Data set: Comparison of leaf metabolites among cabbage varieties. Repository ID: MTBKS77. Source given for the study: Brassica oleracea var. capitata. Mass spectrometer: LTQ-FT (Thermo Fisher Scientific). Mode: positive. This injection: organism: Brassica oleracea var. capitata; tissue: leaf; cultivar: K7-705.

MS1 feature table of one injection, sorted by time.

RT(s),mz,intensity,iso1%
3226,1321.781,1.1e4,-
3226,539.634,1.0e4,-
3226,1101.611,7.1e3,-
3226,381.027,7.0e3,-
3228,1122.644,1.4e4,-
3228,1444.400,1.3e4,-
3228,237.187,7.4e3,-
3228,702.535,7.3e3,-
3230,1127.692,1.6e4,-
3230,828.576,1.1e4,-
3231,612.208,1.5e4,-
3231,539.626,1.2e4,-
3231,1062.507,1.1e4,-
3231,804.577,9.9e3,-
3231,1089.518,9.1e3,-
3231,1119.767,7.6e3,-
3233,777.233,7.4e3,-
3235,376.021,1.4e4,-
3235,629.193,1.3e4,-
3235,844.671,7.5e3,-
3236,1371.381,8.8e3,-
3238,1294.758,1.4e4,-
3238,708.467,1.3e4,-
3238,723.436,7.0e3,-
3239,309.997,2.7e4,-
3239,609.270,1.2e4,-
3239,377.047,1.1e4,-
3239,378.018,1.1e4,-
3239,1296.773,8.9e3,-
3239,1321.785,7.5e3,-
3241,713.512,1.4e4,-
3241,271.188,8.5e3,-
3241,688.500,7.7e3,-
3243,1140.697,8.8e3,-
3243,766.532,8.7e3,-
3244,771.502,1.3e4,-
3244,1065.636,9.0e3,-
3244,810.340,7.0e3,-
3246,587.467,1.9e4,-
3246,235.185,1.2e4,-
3246,716.552,1.1e4,-
3246,573.487,1.0e4,-
3246,359.753,8.2e3,-
3248,766.547,5.3e4,50
3248,609.293,2.3e4,-
3248,1134.747,1.2e4,-
3248,766.508,8.8e3,-
3249,842.672,3.6e4,51
3249,540.446,1.4e4,-
3251,378.018,1.4e4,-
3251,470.357,1.3e4,-
3251,377.047,1.2e4,-
3251,825.548,9.0e3,-
3252,309.997,2.7e4,-
3252,803.564,7.2e3,-
3252,1125.542,7.0e3,-
3252,1118.764,6.8e3,-
3254,710.483,8.2e3,-
3254,1101.611,7.6e3,-
3254,1061.515,7.1e3,-
3256,1357.799,8.8e3,-
3257,850.252,1.6e4,-
3257,609.269,1.4e4,-
3257,726.330,9.2e3,-
3257,1153.154,8.2e3,-
3257,643.588,7.8e3,-
3257,716.568,7.6e3,-
3259,266.232,1.5e4,-
3261,1060.512,1.3e4,-
3261,828.576,1.1e4,-
3262,378.018,1.3e4,-
3262,1219.778,1.3e4,-
3262,496.420,1.1e4,-
3262,1124.793,8.0e3,-
3264,539.617,1.3e4,-
3264,282.273,1.1e4,-
3264,235.165,1.0e4,-
3265,235.186,1.1e4,-
3265,740.522,9.1e3,-
3265,1443.406,8.2e3,-
3265,1118.794,7.9e3,-
3267,926.585,3.2e4,40
3267,628.499,1.5e4,-
3268,1444.402,1.3e4,-
3268,931.540,7.9e3,-
3270,309.998,2.7e4,-
3270,998.769,7.9e3,-
3272,998.289,9.9e3,-
3272,585.452,8.2e3,-
3273,1146.755,1.1e4,-
3273,377.046,1.1e4,-
3273,378.048,8.4e3,-
3275,308.000,3.4e4,-
3275,934.647,2.2e4,-
3275,223.602,8.8e3,-
3277,1114.729,1.0e4,-
3277,712.500,9.4e3,-
3279,738.507,9.2e3,-
3279,740.523,7.5e3,-
3280,570.509,1.6e4,-
3280,378.018,1.2e4,-
3280,1123.794,9.4e3,79
3280,851.252,9.0e3,-
3280,939.603,6.8e3,-
3282,1125.722,1.6e4,-
3282,705.526,1.6e4,-
3282,584.473,1.4e4,-
3282,575.503,8.1e3,-
3286,935.651,1.1e4,-
3286,733.477,7.5e3,-
3287,1153.153,7.0e3,-
3289,308.000,3.3e4,-
3289,680.480,1.7e4,-
3289,1321.782,1.0e4,-
3289,777.233,9.4e3,-
3289,997.765,8.7e3,-
3291,1271.727,1.8e4,-
3291,1118.652,1.3e4,-
3291,1123.507,8.8e3,61
3291,664.457,7.8e3,-
3291,709.515,7.3e3,-
3291,609.238,7.0e3,-
3292,780.533,2.4e4,49
3292,309.997,2.4e4,-
3292,540.447,1.4e4,-
3292,924.271,1.2e4,-
3292,713.512,1.1e4,-
3292,856.688,1.0e4,60
3292,1065.639,9.4e3,-
3292,702.481,7.5e3,-
3294,694.496,1.7e4,63
3294,1118.765,8.9e3,-
3296,663.454,1.5e4,-
3296,269.809,8.7e3,-
3296,1296.773,7.7e3,-
3296,1039.416,7.4e3,-
3298,1039.489,4.8e4,-
3298,1272.731,1.4e4,-
3298,470.357,1.3e4,-
3304,469.354,3.0e4,-
3304,236.180,1.9e4,-
3305,1101.619,4.2e4,-
3305,540.929,3.7e4,-
3305,1104.708,3.3e4,-
3305,310.999,3.3e4,-
3305,1080.219,2.8e4,-
3305,379.034,2.8e4,-
3305,539.627,2.4e4,-
3307,1123.718,2.8e4,-
3307,540.629,2.3e4,83
3307,1102.770,2.2e4,-
3307,359.753,2.1e4,-
3307,641.289,2.0e4,-
3307,1114.982,1.7e4,-
3308,376.021,3.5e4,-
3308,376.051,1.7e4,-
3310,810.841,5.4e4,-
3310,609.230,4.2e4,-
3310,312.997,3.6e4,-
3310,378.018,3.5e4,-
3310,609.314,3.4e4,-
3310,1102.637,3.1e4,-
3310,811.342,2.2e4,-
3310,810.979,1.8e4,-
3310,608.266,1.6e4,-
3311,378.044,4.5e4,-
3311,1362.766,3.2e4,-
3311,818.396,2.6e4,-
3314,267.950,3.8e4,-
3314,640.287,3.6e4,-
3314,579.271,3.0e4,-
3314,546.614,2.6e4,-
3314,556.608,2.5e4,-
3316,1080.889,4.2e4,-
3316,1081.222,4.1e4,-
3316,818.369,2.0e4,68
3316,236.177,1.7e4,-
3317,1080.555,4.6e4,-
3317,1101.631,4.6e4,-
3317,834.409,4.1e4,57
3317,811.901,3.7e4,61
3317,570.325,3.2e4,92
3317,818.897,2.8e4,-
3317,657.266,2.7e4,-
3317,534.937,2.7e4,88
3317,308.977,1.6e4,-
3317,1101.557,1.1e4,-
3319,626.279,4.7e4,-
3319,1102.620,3.1e4,-
3319,1101.770,2.4e4,-
3319,1495.701,2.2e4,-
3319,812.920,1.9e4,-
3320,309.986,2.1e4,-
3320,625.256,8.7e3,-
3329,265.954,3.4e4,-
3333,818.938,7.4e3,-
3333,551.329,7.2e3,-
3335,818.898,1.9e4,-
3336,534.937,4.8e4,-
3336,308.007,4.6e4,-
